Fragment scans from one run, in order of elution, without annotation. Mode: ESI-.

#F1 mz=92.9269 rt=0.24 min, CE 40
strong (>30%): 92.9273
medium (5-30%): 80.1346 59.9998

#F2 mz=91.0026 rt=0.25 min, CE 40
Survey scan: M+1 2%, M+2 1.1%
strong (>30%): 91.0278 90.9315

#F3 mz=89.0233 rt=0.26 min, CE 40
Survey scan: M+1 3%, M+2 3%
strong (>30%): 89.0233
weak (<5%): 87.0074 71.0129

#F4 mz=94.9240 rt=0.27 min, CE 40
strong (>30%): 78.9579
medium (5-30%): 94.9241 79.9563

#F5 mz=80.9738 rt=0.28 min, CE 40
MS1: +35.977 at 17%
strong (>30%): 78.3128 55.0572

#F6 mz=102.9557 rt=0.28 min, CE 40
strong (>30%): 70.6791

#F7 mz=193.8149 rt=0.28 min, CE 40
strong (>30%): 160.8413
medium (5-30%): 158.8460
weak (<5%): 193.8154 160.8903

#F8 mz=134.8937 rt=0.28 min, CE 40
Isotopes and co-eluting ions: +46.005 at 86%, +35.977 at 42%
strong (>30%): 134.8936
medium (5-30%): 99.9249 92.0239
weak (<5%): 92.9183

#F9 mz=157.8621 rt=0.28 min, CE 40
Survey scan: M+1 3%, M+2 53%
strong (>30%): 130.9827 102.9875
medium (5-30%): 157.8622 131.9843 125.8727 114.9876 86.9927 70.9977
weak (<5%): 141.8672 127.8691 122.8931 115.9884 115.9196 103.9883 100.9332 87.9946 61.9874

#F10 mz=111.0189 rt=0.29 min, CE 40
strong (>30%): 111.0183
medium (5-30%): 74.4614

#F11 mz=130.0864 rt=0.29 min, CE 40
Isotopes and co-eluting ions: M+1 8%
strong (>30%): 130.0862 102.9871
medium (5-30%): 80.0407 51.0321

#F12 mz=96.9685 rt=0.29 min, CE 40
strong (>30%): 79.9565 78.9578

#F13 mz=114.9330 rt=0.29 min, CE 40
strong (>30%): 114.9329 99.9247
weak (<5%): 111.0338 102.9871 100.9236 97.9301 86.8744

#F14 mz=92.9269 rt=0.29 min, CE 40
strong (>30%): 92.9270

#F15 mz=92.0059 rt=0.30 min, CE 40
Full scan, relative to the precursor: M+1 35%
strong (>30%): 61.8518 56.0453 54.4660

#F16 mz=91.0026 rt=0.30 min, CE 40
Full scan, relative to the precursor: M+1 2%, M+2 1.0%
strong (>30%): 57.0560 51.6894

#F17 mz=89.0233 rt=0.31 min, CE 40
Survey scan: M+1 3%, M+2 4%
strong (>30%): 89.0233
weak (<5%): 87.0077 71.0125

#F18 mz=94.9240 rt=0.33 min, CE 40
strong (>30%): 79.9561 78.9579
medium (5-30%): 94.9238

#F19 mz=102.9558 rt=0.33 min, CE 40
strong (>30%): 94.8911 92.9593 81.9364 79.9153 74.9931 72.9922 57.0337

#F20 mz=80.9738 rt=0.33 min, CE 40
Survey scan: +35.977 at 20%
strong (>30%): 53.2582

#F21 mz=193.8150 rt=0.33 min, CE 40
strong (>30%): 160.8413
medium (5-30%): 158.8458
weak (<5%): 193.8148 160.8676

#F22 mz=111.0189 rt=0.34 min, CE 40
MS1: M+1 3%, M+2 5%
strong (>30%): 111.0192
medium (5-30%): 80.1364

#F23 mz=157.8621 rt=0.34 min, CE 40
strong (>30%): 130.9827
medium (5-30%): 157.8623 131.9834 125.8723 114.9878 102.9876 86.9928 70.9976
weak (<5%): 148.0478 141.8668 127.8690 122.8925 115.9195 103.9880 100.9317 61.9872

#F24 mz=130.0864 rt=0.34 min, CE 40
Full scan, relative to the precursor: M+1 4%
strong (>30%): 130.0861 102.9877
medium (5-30%): 62.8145

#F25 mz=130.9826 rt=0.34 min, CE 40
strong (>30%): 115.9200 102.9884
medium (5-30%): 58.6199

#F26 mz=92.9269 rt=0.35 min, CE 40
strong (>30%): 92.9270

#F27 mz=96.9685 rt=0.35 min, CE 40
strong (>30%): 79.9562 78.9580

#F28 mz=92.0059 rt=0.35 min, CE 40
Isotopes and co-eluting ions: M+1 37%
strong (>30%): 85.4390 80.1216 62.6576 62.3285 50.8347

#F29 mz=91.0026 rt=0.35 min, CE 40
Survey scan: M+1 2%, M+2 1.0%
strong (>30%): 87.9248

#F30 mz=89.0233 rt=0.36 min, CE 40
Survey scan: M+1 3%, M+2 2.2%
strong (>30%): 89.0233
weak (<5%): 87.0077 71.0130 51.9218

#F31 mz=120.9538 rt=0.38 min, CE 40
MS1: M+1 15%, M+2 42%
strong (>30%): 94.9558 94.0290 92.9589

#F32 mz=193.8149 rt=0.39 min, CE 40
strong (>30%): 160.8413
medium (5-30%): 158.8458
weak (<5%): 193.8156 160.8658

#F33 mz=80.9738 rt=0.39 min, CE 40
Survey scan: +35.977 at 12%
strong (>30%): 80.9155

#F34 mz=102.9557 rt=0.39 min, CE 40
strong (>30%): 92.9592 80.1362 74.9929 66.2020 53.3416

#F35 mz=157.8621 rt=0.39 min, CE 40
strong (>30%): 130.9827 102.9876
medium (5-30%): 131.9838 114.9877 86.9928 70.9978
weak (<5%): 157.8623 127.8683 125.8717 115.9891 103.9887 87.9937

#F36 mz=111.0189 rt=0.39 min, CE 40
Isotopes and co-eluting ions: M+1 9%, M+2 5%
strong (>30%): 111.0192
medium (5-30%): 88.1688

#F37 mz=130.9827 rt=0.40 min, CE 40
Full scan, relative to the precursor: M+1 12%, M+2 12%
strong (>30%): 102.9877
medium (5-30%): 130.9817 115.9196 104.9860 103.9881 86.9923 51.9508

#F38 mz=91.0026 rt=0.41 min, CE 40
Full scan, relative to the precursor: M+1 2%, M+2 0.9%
strong (>30%): 82.6678 80.1325

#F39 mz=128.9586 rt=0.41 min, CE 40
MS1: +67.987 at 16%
strong (>30%): 102.9877 61.9872
medium (5-30%): 86.9926 74.9920 72.8817

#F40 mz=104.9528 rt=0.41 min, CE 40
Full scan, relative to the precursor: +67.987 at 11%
strong (>30%): 64.2385 59.7603 53.1224

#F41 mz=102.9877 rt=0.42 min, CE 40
strong (>30%): 99.9789 74.9925 57.0335

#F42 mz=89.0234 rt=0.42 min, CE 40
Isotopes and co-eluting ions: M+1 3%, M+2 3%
strong (>30%): 89.0234
weak (<5%): 87.0082 72.0436 71.0126

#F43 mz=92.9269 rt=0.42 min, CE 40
strong (>30%): 60.6406

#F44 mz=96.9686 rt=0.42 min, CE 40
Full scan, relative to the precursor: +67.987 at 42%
strong (>30%): 78.9580
medium (5-30%): 96.9693

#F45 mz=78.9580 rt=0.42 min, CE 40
strong (>30%): 78.9580
weak (<5%): 78.9798 78.9365

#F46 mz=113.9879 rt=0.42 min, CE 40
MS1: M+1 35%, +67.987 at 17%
strong (>30%): 102.9872 99.9242 67.9118

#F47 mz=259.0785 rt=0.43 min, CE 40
strong (>30%): 96.9685 78.9580
medium (5-30%): 259.0805 138.9797
weak (<5%): 232.0869 231.0828 199.0010 176.9105 168.9918 157.9943 145.0975 102.9565 96.9479 89.0664

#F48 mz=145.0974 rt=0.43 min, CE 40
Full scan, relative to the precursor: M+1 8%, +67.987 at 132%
strong (>30%): 145.0973
weak (<5%): 94.1540 89.6149 88.7326 80.1343 78.9576 52.5899

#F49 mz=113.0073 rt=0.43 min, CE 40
strong (>30%): 84.9893
medium (5-30%): 102.9870 52.0342

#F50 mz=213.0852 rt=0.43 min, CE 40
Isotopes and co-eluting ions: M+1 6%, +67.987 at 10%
strong (>30%): 145.0973
medium (5-30%): 146.1004 78.9578
weak (<5%): 213.0846 166.9419 154.0624 140.0097 122.9506 96.9679 94.9238 92.9269

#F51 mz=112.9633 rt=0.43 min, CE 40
strong (>30%): 84.9899

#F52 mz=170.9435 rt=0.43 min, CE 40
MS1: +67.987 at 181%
strong (>30%): 104.0341 102.9557 96.9686 78.9580
medium (5-30%): 131.0809 104.9529 74.0235 72.0079

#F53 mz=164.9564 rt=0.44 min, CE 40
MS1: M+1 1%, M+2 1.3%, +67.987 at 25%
strong (>30%): 96.9686 78.9579
weak (<5%): 120.9539 96.9916

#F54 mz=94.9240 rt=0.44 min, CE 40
strong (>30%): 78.9580
weak (<5%): 94.9240

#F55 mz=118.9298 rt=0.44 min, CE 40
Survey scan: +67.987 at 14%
strong (>30%): 111.2199 103.1883 92.9595 61.9875

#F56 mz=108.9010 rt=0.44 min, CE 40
strong (>30%): 108.9008
medium (5-30%): 78.9577 54.2258

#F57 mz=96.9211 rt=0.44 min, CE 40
strong (>30%): 78.9580
weak (<5%): 96.9215

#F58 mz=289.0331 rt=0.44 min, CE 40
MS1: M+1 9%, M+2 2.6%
strong (>30%): 96.9686 94.9240 78.9580
medium (5-30%): 289.0329 199.0006 154.9288 138.9795 92.9270
weak (<5%): 244.8989 229.0115 220.8694 215.2708 176.9094 168.9903 154.0614 154.0109 152.8809 136.9172 104.9527 102.9553 96.9209

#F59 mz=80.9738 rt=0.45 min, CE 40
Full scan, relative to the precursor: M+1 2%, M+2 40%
strong (>30%): 80.9623
medium (5-30%): 81.0450 80.9151

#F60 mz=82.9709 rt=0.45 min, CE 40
strong (>30%): 80.0600 62.7377 59.6215 54.9659

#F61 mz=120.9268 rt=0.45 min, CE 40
strong (>30%): 109.3419 94.0279 51.0707

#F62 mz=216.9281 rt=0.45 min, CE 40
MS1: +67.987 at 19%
strong (>30%): 168.0423 96.9686 78.9579
medium (5-30%): 198.9170 96.9216 92.9271
weak (<5%): 169.0431 168.0098 161.0583 148.9489 145.0621 131.0447 122.9839 120.9527 115.9078 114.0188 102.9560 98.9727 96.9888 96.0076 73.0392

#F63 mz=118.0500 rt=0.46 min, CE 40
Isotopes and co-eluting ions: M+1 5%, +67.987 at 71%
strong (>30%): 118.0505 74.0236 72.0080
medium (5-30%): 61.9874
weak (<5%): 75.0274

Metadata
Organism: Homo sapiens
Acquired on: Thermo Orbitrap Exploris 120
Run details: method: negative ion mode, C18; material: whole blood; chromatography: Reversed phase; ACQUITY UPLC BEH C18 (100 x 2.1mm,1.7um)
Project: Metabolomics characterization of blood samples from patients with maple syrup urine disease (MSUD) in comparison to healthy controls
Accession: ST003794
